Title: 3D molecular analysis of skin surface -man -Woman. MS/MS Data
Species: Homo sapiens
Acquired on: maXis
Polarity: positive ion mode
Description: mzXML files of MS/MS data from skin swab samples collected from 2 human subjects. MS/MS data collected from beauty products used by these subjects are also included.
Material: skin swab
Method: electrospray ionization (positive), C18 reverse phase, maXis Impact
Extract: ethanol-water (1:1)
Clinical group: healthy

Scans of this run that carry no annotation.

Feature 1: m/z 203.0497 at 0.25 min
{97.027, 16}; {98.979, 13}; {113.985, 14}; {135.977, 15}; {145.017, 19}; {148.986, 20}; {152.060, 19}; {183.171, 20}; {198.057, 20}; {203.051, 100}

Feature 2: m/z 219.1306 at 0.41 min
{100.951, 32}; {120.063, 29}; {132.047, 27}; {132.099, 43}; {164.091, 30}; {173.129, 42}; {174.007, 31}; {217.099, 100}; {217.156, 28}; {219.131, 48}

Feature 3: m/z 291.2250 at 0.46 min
{97.027, 20}; {112.076, 18}; {124.002, 17}; {145.111, 16}; {158.121, 19}; {160.132, 100}; {250.047, 15}; {273.222, 25}; {274.297, 17}; {276.156, 18}

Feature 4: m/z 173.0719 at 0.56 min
{110.006, 37}; {114.970, 44}; {126.952, 19}; {147.074, 33}; {154.087, 31}; {155.032, 41}; {158.115, 100}; {159.071, 59}; {171.059, 42}; {173.075, 60}

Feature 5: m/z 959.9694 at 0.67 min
{122.080, 32}; {205.089, 22}; {291.163, 24}; {327.869, 29}; {445.947, 27}; {533.804, 29}; {697.861, 24}; {708.807, 28}; {764.461, 22}; {959.969, 100}

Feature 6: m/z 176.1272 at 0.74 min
{114.086, 41}; {115.032, 64}; {128.942, 54}; {129.965, 54}; {135.037, 50}; {140.889, 44}; {141.090, 100}; {157.090, 77}; {158.002, 45}; {159.012, 50}

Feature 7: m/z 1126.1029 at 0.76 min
{188.070, 65}; {205.097, 100}; {774.845, 39}; {775.466, 33}; {789.966, 38}; {906.752, 33}; {908.886, 33}; {922.008, 80}; {925.841, 33}; {1016.705, 36}

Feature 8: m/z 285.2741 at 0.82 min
{111.075, 36}; {159.032, 47}; {228.119, 39}; {243.992, 30}; {266.132, 27}; {267.100, 34}; {267.136, 30}; {269.029, 35}; {283.178, 28}; {285.273, 100}

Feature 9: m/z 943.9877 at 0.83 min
{213.115, 26}; {387.803, 22}; {426.806, 19}; {591.859, 23}; {701.995, 19}; {724.513, 21}; {745.939, 20}; {773.805, 29}; {862.326, 23}; {943.994, 100}

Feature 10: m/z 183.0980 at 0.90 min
{78.993, 13}; {128.980, 14}; {141.958, 16}; {147.066, 14}; {165.086, 14}; {166.049, 15}; {167.102, 15}; {181.065, 28}; {181.086, 16}; {183.100, 100}

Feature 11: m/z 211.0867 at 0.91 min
{110.970, 41}; {137.021, 26}; {162.022, 37}; {167.064, 23}; {170.973, 33}; {185.056, 5}; {195.116, 100}

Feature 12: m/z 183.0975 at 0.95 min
{97.969, 10}; {124.047, 15}; {125.055, 11}; {141.956, 27}; {152.043, 16}; {155.071, 12}; {159.972, 10}; {165.100, 10}; {181.071, 11}; {183.098, 100}
